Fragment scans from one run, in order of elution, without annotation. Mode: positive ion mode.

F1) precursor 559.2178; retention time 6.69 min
{"mass_to_charge": [121.1026, 122.0677, 148.0685, 149.0569, 149.0926, 167.0720, 167.1065, 168.1082, 177.0552, 178.0575, 185.1171, 186.1212, 195.0686, 203.1240, 262.1226, 283.1306, 295.1288, 315.1628, 321.0656, 343.1542, 361.1634, 379.1721], "i": [112, 38, 44, 167, 119, 82, 668, 91, 999, 54, 218, 69, 232, 127, 51, 36, 38, 86, 42, 198, 180, 67]}

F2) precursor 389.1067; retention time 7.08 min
{"mass_to_charge": [125.0201, 137.0635, 145.0279, 145.0541, 149.0639, 159.0443, 175.0358, 177.0566, 195.0667, 201.0607, 219.0673, 247.0580, 255.1057, 265.0876, 279.0992, 281.1234, 283.1021, 297.1037, 307.0960, 325.1097, 343.1147, 353.0918], "i": [96, 206, 194, 90, 214, 304, 107, 999, 119, 89, 123, 177, 139, 80, 110, 111, 95, 172, 305, 230, 139, 182]}

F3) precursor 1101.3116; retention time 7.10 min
{"mass_to_charge": [177.0546, 178.0559, 195.0647, 196.0692, 265.0675, 266.0805, 297.0876, 303.1451, 339.1068, 340.1089, 353.1044, 357.1133, 371.1136, 371.2487, 372.1171, 372.1777, 373.1243, 389.1209, 390.1181, 533.1769, 547.1457, 551.1759], "i": [999, 122, 757, 101, 120, 39, 40, 42, 260, 39, 61, 156, 621, 55, 173, 55, 58, 618, 139, 41, 41, 76]}

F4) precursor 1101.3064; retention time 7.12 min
{"mass_to_charge": [167.0748, 177.0548, 178.0576, 195.0658, 196.0653, 247.0576, 265.0717, 321.0906, 327.1217, 339.1094, 340.1118, 343.1143, 353.1105, 357.1180, 371.1092, 371.2491, 372.1122, 389.1226, 390.1262, 391.1598, 515.1423, 551.1652], "i": [39, 999, 132, 753, 72, 42, 128, 38, 43, 258, 48, 40, 85, 76, 662, 37, 207, 511, 127, 55, 36, 67]}

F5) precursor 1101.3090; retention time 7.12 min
{"mass_to_charge": [177.0542, 178.0602, 195.0661, 196.0684, 247.0763, 265.0756, 266.0694, 321.0905, 339.1058, 343.1231, 353.1018, 357.1116, 371.1120, 372.1196, 389.1248, 390.1350, 391.1278, 411.0914, 515.1412, 533.1671, 551.1786, 565.1613], "i": [999, 91, 881, 83, 45, 96, 45, 46, 310, 60, 68, 66, 619, 209, 502, 136, 37, 38, 46, 65, 71, 40]}

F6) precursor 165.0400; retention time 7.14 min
{"mass_to_charge": [65.0367, 77.0381, 91.0000, 91.0527, 92.0559, 103.0548, 119.0469, 120.0527, 147.0423], "i": [90, 201, 61, 999, 104, 52, 635, 79, 299]}

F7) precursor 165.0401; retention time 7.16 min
{"mass_to_charge": [65.0374, 66.0495, 77.0401, 91.0544, 92.0557, 95.0506, 103.0534, 119.0485, 120.0524, 121.0646, 123.0415, 147.0434], "i": [120, 33, 80, 999, 106, 40, 63, 850, 90, 82, 55, 209]}

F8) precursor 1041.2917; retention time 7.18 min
{"mass_to_charge": [147.0442, 148.0480, 149.0557, 165.0541, 166.0595, 177.0553, 178.0498, 195.0648, 196.0678, 309.1022, 341.1003, 342.1034, 343.1042, 359.1115, 360.1169, 361.1176, 455.2363, 503.1450, 521.1629, 522.1799, 655.0739], "i": [407, 22, 11, 156, 19, 209, 22, 192, 19, 33, 999, 152, 31, 899, 190, 35, 11, 15, 47, 16, 13]}

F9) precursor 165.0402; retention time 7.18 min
{"mass_to_charge": [65.0379, 91.0543, 92.0584, 95.0471, 103.0558, 119.0502, 120.0545, 121.0644, 147.0467, 148.0421], "i": [137, 999, 34, 48, 29, 784, 94, 47, 256, 34]}

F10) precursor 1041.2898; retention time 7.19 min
{"mass_to_charge": [147.0441, 148.0490, 165.0555, 167.0685, 177.0553, 178.0667, 195.0647, 196.0719, 309.0949, 323.0844, 341.1014, 342.1054, 343.1127, 359.1121, 360.1152, 361.1167, 521.1624, 522.1830], "i": [430, 28, 143, 15, 156, 14, 173, 28, 40, 11, 999, 164, 18, 837, 183, 27, 45, 13]}

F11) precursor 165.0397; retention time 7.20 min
{"mass_to_charge": [65.0383, 77.0369, 79.0595, 91.0539, 92.0574, 95.0491, 119.0492, 119.0905, 120.0533, 121.0646, 123.0479, 129.0436, 147.0455, 148.0504], "i": [89, 92, 21, 999, 80, 36, 759, 56, 126, 56, 21, 27, 181, 53]}

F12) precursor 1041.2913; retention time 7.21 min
{"mass_to_charge": [147.0452, 148.0474, 165.0561, 166.0564, 177.0560, 178.0571, 195.0669, 196.0681, 247.0592, 309.0930, 323.0858, 341.1015, 342.1058, 343.1077, 359.1108, 360.1129, 361.1140, 503.1537, 504.1490, 521.1639, 522.1882], "i": [470, 51, 129, 21, 153, 16, 145, 21, 10, 37, 18, 999, 186, 20, 875, 212, 39, 11, 14, 39, 14]}

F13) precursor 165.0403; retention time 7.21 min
{"mass_to_charge": [65.0386, 66.0392, 77.0383, 91.0539, 92.0567, 93.0750, 95.0516, 103.0521, 105.0554, 119.0489, 120.0512, 121.0661, 123.0430, 147.0436, 148.0472], "i": [85, 29, 101, 999, 20, 38, 36, 32, 22, 540, 64, 41, 36, 217, 19]}

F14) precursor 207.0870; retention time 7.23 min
{"mass_to_charge": [90.0448, 91.0549, 115.0579, 118.0367, 121.0680, 130.0372, 131.0493, 132.0564, 133.0648, 143.0603, 145.0666, 146.0735, 149.0587, 151.0785, 161.0600, 162.0628, 163.0750, 175.0753, 176.0837, 177.0553, 191.0699, 194.0669], "i": [59, 81, 80, 72, 79, 56, 124, 119, 303, 59, 78, 79, 150, 62, 999, 124, 133, 129, 458, 278, 60, 56]}

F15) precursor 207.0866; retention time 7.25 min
{"mass_to_charge": [91.0542, 105.0701, 107.0502, 115.0556, 121.0645, 131.0506, 133.0661, 135.0782, 145.0671, 147.0823, 149.0594, 151.0771, 160.0529, 161.0596, 162.0660, 163.0410, 163.0748, 164.0838, 175.0731, 176.0828, 177.0596, 177.0817], "i": [85, 129, 64, 89, 81, 129, 447, 46, 86, 67, 160, 93, 45, 999, 107, 63, 110, 55, 102, 579, 83, 110]}

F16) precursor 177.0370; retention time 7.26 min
{"mass_to_charge": [77.0381, 78.0423, 79.0535, 81.0698, 91.0543, 93.0704, 94.0703, 95.0496, 102.0477, 103.0539, 104.0588, 105.0700, 107.0513, 118.0411, 121.0654, 131.0495, 132.0575, 133.0656, 149.0578, 159.0479, 162.0298, 162.0628], "i": [998, 78, 386, 73, 742, 479, 60, 144, 61, 999, 90, 469, 76, 69, 473, 671, 94, 184, 86, 217, 92, 78]}

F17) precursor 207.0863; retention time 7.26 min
{"mass_to_charge": [91.0524, 103.0547, 105.0681, 107.0513, 115.0542, 121.0650, 129.0321, 131.0484, 132.0574, 133.0641, 145.0654, 147.0780, 149.0598, 151.0757, 161.0596, 162.0614, 163.0776, 175.0790, 176.0839, 177.0589, 177.0845, 178.0595], "i": [119, 51, 68, 59, 66, 130, 62, 66, 51, 443, 65, 77, 166, 94, 999, 134, 129, 103, 580, 124, 143, 54]}

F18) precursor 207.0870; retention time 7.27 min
{"mass_to_charge": [91.0552, 107.0496, 115.0543, 117.0690, 121.0637, 131.0463, 132.0564, 133.0643, 145.0648, 146.0737, 147.0806, 149.0617, 151.0767, 161.0599, 162.0631, 163.0755, 175.0769, 176.0827, 177.0554, 177.0876, 191.0711, 192.0793], "i": [85, 71, 63, 67, 109, 90, 69, 471, 89, 61, 63, 128, 92, 999, 105, 68, 66, 572, 118, 130, 100, 54]}

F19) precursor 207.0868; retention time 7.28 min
{"mass_to_charge": [91.0558, 103.0562, 105.0698, 115.0536, 121.0639, 131.0504, 132.0558, 133.0645, 145.0660, 146.0723, 147.0786, 149.0602, 151.0733, 161.0598, 162.0642, 163.0750, 164.0835, 175.0745, 176.0848, 177.0545, 177.0859, 191.0702], "i": [67, 55, 59, 89, 102, 62, 69, 361, 110, 50, 48, 150, 82, 999, 122, 111, 62, 87, 480, 144, 88, 60]}

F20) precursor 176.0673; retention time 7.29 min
{"mass_to_charge": [77.0380, 78.0448, 79.0548, 81.0371, 81.0679, 91.0528, 93.0701, 95.0521, 103.0547, 104.0577, 105.0425, 105.0693, 115.0530, 118.0393, 121.0655, 131.0520, 132.0560, 133.0656, 149.0618, 159.0439, 161.0569, 162.0343], "i": [999, 106, 274, 77, 63, 878, 450, 124, 661, 86, 210, 526, 109, 150, 581, 389, 223, 235, 104, 237, 224, 167]}

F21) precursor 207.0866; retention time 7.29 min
{"mass_to_charge": [91.0537, 105.0685, 107.0496, 117.0700, 121.0654, 129.0338, 131.0482, 132.0592, 133.0640, 145.0653, 146.0696, 147.0803, 149.0608, 151.0749, 160.0504, 161.0596, 162.0631, 163.0729, 175.0753, 176.0823, 177.0551, 177.0860], "i": [81, 63, 68, 44, 88, 49, 83, 48, 383, 82, 56, 58, 93, 88, 42, 999, 117, 102, 92, 535, 160, 64]}

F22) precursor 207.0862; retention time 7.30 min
{"mass_to_charge": [91.0531, 103.0546, 105.0693, 107.0477, 115.0518, 121.0671, 129.0318, 131.0482, 132.0567, 133.0646, 134.0693, 145.0658, 147.0792, 149.0590, 151.0744, 161.0591, 162.0637, 163.0749, 175.0758, 176.0836, 177.0551, 177.0822], "i": [64, 50, 68, 58, 45, 112, 49, 86, 62, 415, 53, 138, 91, 111, 90, 999, 105, 87, 91, 527, 137, 102]}

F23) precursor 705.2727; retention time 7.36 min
{"mass_to_charge": [123.1150, 149.0609, 167.0737, 169.1240, 177.0546, 178.0552, 187.1319, 195.0630, 299.1931, 317.1581, 339.1083, 340.1215, 345.1707, 346.1721, 347.1628, 363.1833, 364.1780, 365.2244, 381.1875, 507.2192, 525.2278, 612.0093], "i": [57, 48, 48, 376, 999, 49, 328, 362, 54, 50, 122, 52, 785, 192, 80, 626, 151, 60, 99, 49, 57, 54]}

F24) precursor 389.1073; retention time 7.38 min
{"mass_to_charge": [93.0725, 103.0531, 121.0667, 145.0283, 146.0347, 149.0620, 151.0601, 167.0665, 175.0385, 177.0548, 178.0568, 195.0626, 201.0524, 207.0720, 247.0716, 251.0994, 255.1094, 257.0661, 279.0958, 279.1334, 325.0945, 335.0975], "i": [25, 26, 49, 139, 24, 252, 39, 26, 32, 999, 74, 89, 26, 25, 27, 38, 26, 27, 43, 41, 52, 34]}

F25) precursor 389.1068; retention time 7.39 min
{"mass_to_charge": [89.0452, 121.0630, 137.0606, 145.0298, 146.0319, 149.0588, 150.0641, 159.0434, 173.0609, 175.0351, 177.0536, 177.1284, 178.0571, 179.0620, 195.0659, 219.0690, 247.0558, 255.1017, 275.0911, 283.0930, 307.0952, 326.1078], "i": [13, 42, 33, 60, 26, 110, 16, 29, 18, 33, 999, 30, 135, 16, 101, 13, 19, 14, 16, 17, 13, 15]}

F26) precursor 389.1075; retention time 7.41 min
{"mass_to_charge": [93.0694, 103.0533, 117.0367, 121.0646, 131.0471, 137.0629, 145.0279, 149.0605, 150.0630, 159.0428, 175.0426, 177.0543, 178.0588, 179.0731, 195.0668, 196.0666, 219.0712, 255.1001, 262.1028, 279.0958, 307.0989, 325.1043], "i": [12, 16, 14, 64, 11, 29, 113, 130, 37, 36, 15, 999, 106, 11, 95, 14, 13, 14, 12, 14, 18, 16]}

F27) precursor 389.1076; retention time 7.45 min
{"mass_to_charge": [117.0338, 121.0657, 137.0592, 145.0278, 149.0594, 150.0623, 159.0443, 173.0601, 175.0374, 177.0549, 178.0591, 179.0646, 195.0661, 196.0707, 219.0642, 247.0598, 279.1050, 297.1193, 307.0879, 325.1077], "i": [18, 54, 28, 106, 157, 13, 20, 10, 23, 999, 113, 13, 80, 14, 14, 12, 16, 11, 16, 20]}

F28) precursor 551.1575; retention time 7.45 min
{"mass_to_charge": [133.0686, 145.0289, 149.0601, 151.0753, 161.0607, 175.0400, 177.0549, 178.0591, 179.0703, 180.0731, 195.0656, 196.0669, 197.0814, 247.0598, 321.0936, 325.1034, 339.1081, 353.1022, 371.1099, 372.1140, 389.1195], "i": [13, 26, 33, 15, 22, 11, 999, 100, 169, 12, 342, 26, 87, 23, 13, 15, 27, 15, 76, 20, 13]}

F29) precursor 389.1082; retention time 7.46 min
{"mass_to_charge": [117.0349, 121.0650, 137.0607, 145.0278, 146.0302, 149.0599, 159.0438, 175.0399, 177.0546, 178.0589, 179.0659, 195.0643, 196.0674, 219.0662, 247.0575, 307.0952, 325.1043], "i": [11, 41, 38, 123, 11, 155, 24, 22, 999, 106, 14, 83, 17, 10, 19, 14, 16]}

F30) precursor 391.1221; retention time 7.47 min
{"mass_to_charge": [81.0683, 109.0651, 121.0670, 133.0646, 137.0631, 145.0278, 146.0322, 149.0607, 150.0662, 151.0757, 161.0574, 175.0439, 177.0544, 178.0561, 179.0692, 195.0633, 196.0659, 219.0663, 247.0584, 307.1000, 308.0945, 343.1120], "i": [20, 19, 60, 20, 20, 80, 27, 123, 21, 20, 19, 21, 999, 213, 57, 132, 24, 21, 26, 17, 16, 23]}

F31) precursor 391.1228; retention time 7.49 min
{"mass_to_charge": [105.0742, 117.0340, 121.0670, 133.0664, 137.0582, 145.0276, 149.0625, 150.0621, 151.0766, 159.0477, 160.0465, 161.0566, 175.0354, 177.0547, 178.0576, 179.0654, 195.0653, 195.1101, 196.0708, 247.0710, 325.1040, 325.1451], "i": [16, 23, 20, 17, 19, 100, 110, 24, 33, 30, 16, 16, 23, 999, 186, 92, 131, 16, 41, 15, 19, 16]}

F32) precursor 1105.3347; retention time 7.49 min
{"mass_to_charge": [177.0532, 178.0566, 179.0702, 195.0660, 196.0681, 197.0802, 339.1091, 339.1589, 341.1216, 359.1415, 371.1119, 372.1134, 373.1283, 374.1361, 389.1235, 390.1248, 391.1384, 392.1436, 393.1432, 535.1785, 553.1866, 554.1967], "i": [492, 70, 113, 541, 92, 406, 70, 35, 113, 31, 302, 133, 240, 46, 456, 151, 999, 233, 41, 43, 261, 96]}

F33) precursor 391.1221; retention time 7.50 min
{"mass_to_charge": [81.0695, 93.0691, 109.0663, 117.0280, 121.0649, 133.0686, 134.0357, 145.0299, 146.0303, 149.0611, 150.0624, 151.0802, 159.0487, 161.0587, 175.0395, 177.0542, 178.0599, 179.0646, 195.0643, 196.0680, 197.0848, 325.1082], "i": [22, 19, 20, 18, 45, 29, 22, 69, 18, 105, 21, 21, 24, 19, 24, 999, 160, 83, 158, 29, 18, 17]}

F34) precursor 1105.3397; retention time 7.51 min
{"mass_to_charge": [177.0546, 178.0591, 179.0695, 195.0660, 196.0723, 197.0814, 339.1065, 341.1215, 359.1314, 371.1139, 372.1161, 373.1250, 374.1310, 389.1226, 390.1302, 391.1387, 392.1393, 393.1541, 535.1717, 553.1908, 554.1964, 555.1986], "i": [447, 77, 118, 506, 56, 270, 87, 130, 42, 215, 62, 234, 52, 353, 116, 999, 218, 41, 44, 283, 91, 40]}

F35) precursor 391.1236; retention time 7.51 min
{"mass_to_charge": [81.0672, 109.0686, 121.0648, 133.0659, 135.0818, 137.0684, 145.0280, 146.0324, 149.0609, 151.0769, 161.0590, 177.0552, 178.0586, 179.0676, 195.0644, 196.0694, 197.0785, 219.0657, 294.0888, 297.1165, 307.0989, 336.0945], "i": [21, 30, 28, 24, 22, 19, 80, 39, 61, 27, 56, 999, 142, 54, 136, 41, 25, 16, 15, 16, 21, 14]}

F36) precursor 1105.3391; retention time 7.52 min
{"mass_to_charge": [177.0536, 178.0592, 179.0709, 195.0653, 196.0679, 197.0802, 198.0803, 339.1067, 341.1209, 371.1143, 372.1129, 373.1300, 374.1284, 389.1226, 390.1330, 391.1387, 392.1434, 393.1418, 535.1845, 536.1841, 553.1937, 554.1912], "i": [333, 75, 121, 498, 79, 296, 36, 78, 94, 133, 61, 273, 57, 210, 83, 999, 209, 42, 35, 34, 300, 70]}

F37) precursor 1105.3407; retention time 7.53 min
{"mass_to_charge": [177.0554, 178.0600, 179.0725, 195.0658, 196.0687, 197.0802, 198.0881, 339.1058, 341.1236, 359.1301, 371.1143, 372.1134, 373.1283, 374.1265, 389.1237, 390.1277, 391.1387, 392.1411, 393.1492, 535.1992, 553.1964, 554.1899], "i": [294, 50, 148, 520, 80, 408, 37, 67, 97, 51, 215, 91, 291, 69, 298, 95, 999, 243, 44, 39, 316, 85]}

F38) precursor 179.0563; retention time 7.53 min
{"mass_to_charge": [63.0207, 77.0379, 78.0447, 79.0537, 81.0704, 89.0391, 90.0440, 91.0529, 103.0542, 104.0591, 105.0694, 106.0435, 106.0734, 117.0342, 118.0416, 119.0501, 133.0639, 134.0370, 135.0470, 145.0277, 149.0606, 161.0627], "i": [78, 353, 135, 251, 82, 999, 145, 233, 239, 81, 532, 97, 108, 709, 201, 91, 193, 138, 127, 74, 155, 279]}

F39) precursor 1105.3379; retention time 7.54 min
{"mass_to_charge": [177.0566, 178.0614, 179.0677, 195.0658, 196.0684, 197.0797, 198.0833, 323.1022, 341.1346, 359.1334, 371.1070, 372.1162, 373.1245, 374.1352, 389.1149, 390.1272, 391.1364, 392.1405, 393.1393, 535.1682, 553.1950, 554.2001], "i": [317, 47, 169, 606, 80, 358, 60, 57, 63, 43, 163, 101, 265, 113, 222, 130, 999, 247, 58, 83, 299, 72]}

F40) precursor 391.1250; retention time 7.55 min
{"mass_to_charge": [81.0677, 117.0369, 133.0638, 137.0653, 145.0283, 149.0569, 151.0748, 161.0599, 177.0550, 178.0564, 179.0710, 180.0798, 195.0636, 197.0954, 247.0654], "i": [36, 21, 28, 41, 106, 115, 60, 44, 999, 185, 84, 29, 189, 35, 26]}

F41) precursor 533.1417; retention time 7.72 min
{"mass_to_charge": [65.0385, 109.0373, 119.0467, 121.0633, 127.0375, 147.0435, 148.0459, 149.0545, 165.0531, 179.0692, 291.0870, 377.1139, 395.0959, 396.1157, 528.1122], "i": [36, 64, 38, 53, 139, 999, 134, 46, 96, 68, 94, 71, 530, 113, 39]}

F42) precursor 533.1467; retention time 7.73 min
{"mass_to_charge": [81.0428, 91.0548, 109.0278, 119.0486, 127.0419, 147.0442, 148.0455, 165.0541, 166.0643, 177.0534, 178.0909, 179.0700, 291.0945, 339.0482, 377.0790, 395.0948, 396.0978, 397.1469], "i": [26, 43, 73, 79, 60, 999, 179, 149, 37, 32, 29, 49, 49, 25, 24, 396, 146, 28]}

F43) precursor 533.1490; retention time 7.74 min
{"mass_to_charge": [81.0326, 109.0277, 119.0467, 121.0785, 127.0384, 147.0442, 148.0472, 153.0490, 165.0554, 166.0568, 178.1127, 285.0884, 291.0891, 377.1017, 395.0969, 396.1021, 396.2128, 397.1426], "i": [25, 89, 49, 29, 98, 999, 101, 24, 135, 29, 19, 19, 27, 31, 517, 93, 22, 24]}

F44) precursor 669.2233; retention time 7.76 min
{"mass_to_charge": [127.0403, 135.0797, 147.0421, 163.0764, 163.1353, 164.0712, 177.0522, 181.0884, 182.0903, 199.0993, 307.1209, 325.1276, 326.1263, 327.1368, 343.1392, 344.1346, 385.1468, 469.1797, 471.1650, 487.1800, 487.2473, 489.1930], "i": [55, 52, 51, 450, 46, 41, 44, 665, 96, 55, 182, 999, 274, 63, 369, 68, 38, 41, 131, 91, 80, 46]}

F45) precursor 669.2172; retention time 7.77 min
{"mass_to_charge": [127.0369, 147.0417, 163.0746, 164.0790, 165.0513, 181.0849, 182.0918, 199.0959, 265.0905, 307.1175, 308.1222, 323.1170, 325.1294, 326.1278, 327.1878, 343.1390, 344.1313, 471.1702, 472.1367, 472.1823, 487.1913, 489.1709], "i": [70, 64, 690, 84, 71, 880, 143, 53, 37, 148, 52, 39, 999, 143, 39, 312, 45, 105, 42, 38, 42, 39]}

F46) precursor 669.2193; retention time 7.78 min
{"mass_to_charge": [127.0360, 147.0450, 163.0763, 164.0802, 181.0861, 182.0892, 195.0556, 199.0952, 307.1103, 308.1101, 308.1548, 309.0945, 310.1072, 325.1298, 326.1347, 327.1359, 343.1364, 471.1608, 471.2327, 472.1747, 487.1888, 505.2120], "i": [55, 160, 555, 29, 821, 109, 36, 50, 191, 49, 30, 65, 28, 999, 262, 27, 162, 186, 38, 54, 44, 37]}

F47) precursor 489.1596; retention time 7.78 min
{"mass_to_charge": [147.0446, 148.0509, 163.0388, 163.0710, 164.0424, 164.0814, 165.0533, 181.0524, 181.0821, 182.0903, 182.1292, 307.0714, 307.1146, 308.0921, 310.1072, 311.1117, 323.1156, 325.1250, 340.1466], "i": [300, 70, 999, 425, 86, 71, 42, 90, 86, 52, 42, 60, 136, 35, 38, 38, 40, 99, 42]}

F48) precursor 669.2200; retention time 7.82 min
{"mass_to_charge": [127.0357, 145.0450, 147.0421, 163.0754, 164.0897, 177.0539, 178.0794, 181.0851, 182.0835, 199.0921, 255.1123, 271.0494, 307.1159, 308.1239, 309.1393, 325.1260, 326.1268, 343.1335, 344.1349, 471.1761, 472.1642, 487.1800], "i": [90, 53, 94, 482, 65, 34, 38, 774, 115, 90, 40, 36, 162, 43, 48, 999, 210, 260, 72, 123, 60, 37]}

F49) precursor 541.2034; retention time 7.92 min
{"mass_to_charge": [93.0719, 121.0654, 121.1063, 139.1093, 149.0595, 149.0954, 150.1022, 163.0762, 164.0728, 167.0722, 167.1075, 177.0529, 178.0579, 181.0815, 183.1133, 195.0654, 279.1371, 307.1471, 325.1583, 343.1568, 344.1693, 361.1699], "i": [152, 43, 131, 53, 253, 202, 47, 55, 45, 148, 242, 999, 162, 63, 45, 426, 45, 83, 59, 204, 83, 95]}

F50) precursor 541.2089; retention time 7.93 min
{"mass_to_charge": [93.0683, 107.0830, 121.0642, 121.0999, 149.0592, 149.0928, 150.0626, 167.0718, 167.1059, 168.0795, 168.1089, 177.0555, 178.0576, 179.0747, 195.0639, 196.0681, 297.1486, 321.0902, 325.1424, 343.1557, 344.1544, 361.1604], "i": [55, 54, 53, 130, 278, 116, 24, 99, 254, 25, 52, 999, 120, 29, 361, 42, 32, 24, 57, 213, 54, 26]}

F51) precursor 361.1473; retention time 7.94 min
{"mass_to_charge": [69.0325, 81.0669, 91.0587, 93.0681, 95.0857, 105.0681, 121.0634, 121.1016, 137.0618, 149.0598, 150.0644, 161.0622, 163.0748, 167.0696, 167.1180, 177.0544, 178.0537, 195.0748, 211.1808, 251.1369, 297.1490], "i": [62, 67, 72, 221, 56, 67, 281, 177, 56, 999, 95, 75, 50, 109, 115, 353, 150, 54, 67, 101, 62]}

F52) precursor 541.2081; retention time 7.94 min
{"mass_to_charge": [75.0423, 93.0700, 107.0874, 121.0622, 121.1005, 139.1104, 149.0594, 149.0957, 159.0431, 167.0700, 167.1050, 168.1116, 175.0400, 177.0553, 178.0574, 179.0677, 195.0655, 196.0702, 297.1473, 325.1451, 343.1513, 344.1609], "i": [19, 52, 38, 59, 192, 26, 289, 145, 29, 144, 214, 42, 30, 999, 115, 20, 410, 45, 35, 59, 167, 49]}

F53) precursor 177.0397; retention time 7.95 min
{"mass_to_charge": [65.0383, 77.0379, 78.0423, 79.0531, 80.0586, 89.0400, 91.0546, 93.0699, 94.0736, 95.0508, 102.0478, 103.0533, 105.0446, 105.0692, 106.0716, 117.0369, 121.0655, 131.0496, 132.0558, 149.0602, 159.0464, 162.0351], "i": [86, 970, 100, 603, 81, 92, 610, 539, 85, 96, 109, 999, 150, 920, 113, 84, 409, 618, 274, 225, 214, 135]}

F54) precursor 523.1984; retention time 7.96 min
{"mass_to_charge": [93.0707, 121.0696, 121.1000, 139.1072, 147.0460, 149.0581, 149.0882, 150.0643, 159.0426, 167.0701, 167.1060, 177.0551, 178.0564, 179.0765, 195.0641, 196.0682, 197.0834, 307.1338, 325.1370, 339.0987, 343.1471, 361.1784], "i": [82, 54, 147, 38, 54, 317, 130, 38, 49, 107, 241, 999, 134, 44, 369, 61, 42, 41, 59, 46, 115, 38]}

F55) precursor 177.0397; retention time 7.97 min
{"mass_to_charge": [77.0382, 79.0535, 81.0347, 89.0372, 91.0541, 93.0686, 95.0476, 102.0497, 103.0542, 104.0611, 105.0689, 106.0713, 107.0424, 117.0331, 121.0638, 131.0484, 132.0569, 147.0397, 149.0614, 159.0477, 162.0290, 175.0329], "i": [999, 420, 165, 48, 467, 409, 68, 72, 767, 99, 656, 45, 49, 57, 318, 602, 45, 49, 129, 149, 99, 44]}

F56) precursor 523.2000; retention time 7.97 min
{"mass_to_charge": [75.0456, 93.0686, 121.1018, 149.0603, 149.0898, 150.0611, 159.0467, 167.0742, 167.1078, 168.1099, 175.0368, 177.0563, 178.0543, 195.0643, 196.0836, 197.0858, 202.1156, 279.1372, 297.1462, 325.1457, 339.0995, 343.1536], "i": [63, 66, 147, 410, 123, 67, 36, 66, 250, 49, 36, 999, 127, 305, 45, 42, 32, 40, 35, 63, 33, 141]}

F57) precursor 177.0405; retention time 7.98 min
{"mass_to_charge": [71.0129, 77.0385, 78.0432, 79.0536, 81.0355, 91.0538, 93.0694, 94.0742, 95.0481, 103.0550, 104.0570, 105.0423, 105.0699, 117.0343, 118.0379, 121.0642, 131.0489, 132.0558, 149.0611, 159.0419, 160.0470, 162.0323], "i": [90, 999, 86, 330, 103, 716, 578, 81, 110, 855, 146, 124, 799, 100, 72, 410, 819, 138, 135, 401, 69, 86]}

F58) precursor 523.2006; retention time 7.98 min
{"mass_to_charge": [79.0534, 93.0681, 107.1079, 121.0627, 121.1012, 127.0383, 149.0599, 149.0971, 150.0663, 159.0454, 167.0685, 167.1062, 175.0343, 177.0549, 178.0571, 179.0673, 195.0681, 196.0665, 241.0792, 321.1046, 325.1400, 343.1531], "i": [32, 71, 25, 51, 186, 58, 327, 109, 36, 41, 106, 230, 26, 999, 89, 39, 259, 91, 27, 36, 65, 119]}

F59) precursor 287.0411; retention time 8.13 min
{"mass_to_charge": [121.0650, 131.0769, 135.0404, 138.0941, 153.0172, 231.1076, 248.7395], "i": [999, 302, 302, 465, 732, 262, 277]}

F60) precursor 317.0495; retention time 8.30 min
{"mass_to_charge": [149.0598, 178.0862, 274.0399, 302.0429, 303.0433], "i": [86, 97, 100, 999, 100]}

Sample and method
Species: Eremophila magnifica
MS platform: micrOTOF-Q II
This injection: material: leaf extract; setting: eremean; phylogenetic clade: h
Data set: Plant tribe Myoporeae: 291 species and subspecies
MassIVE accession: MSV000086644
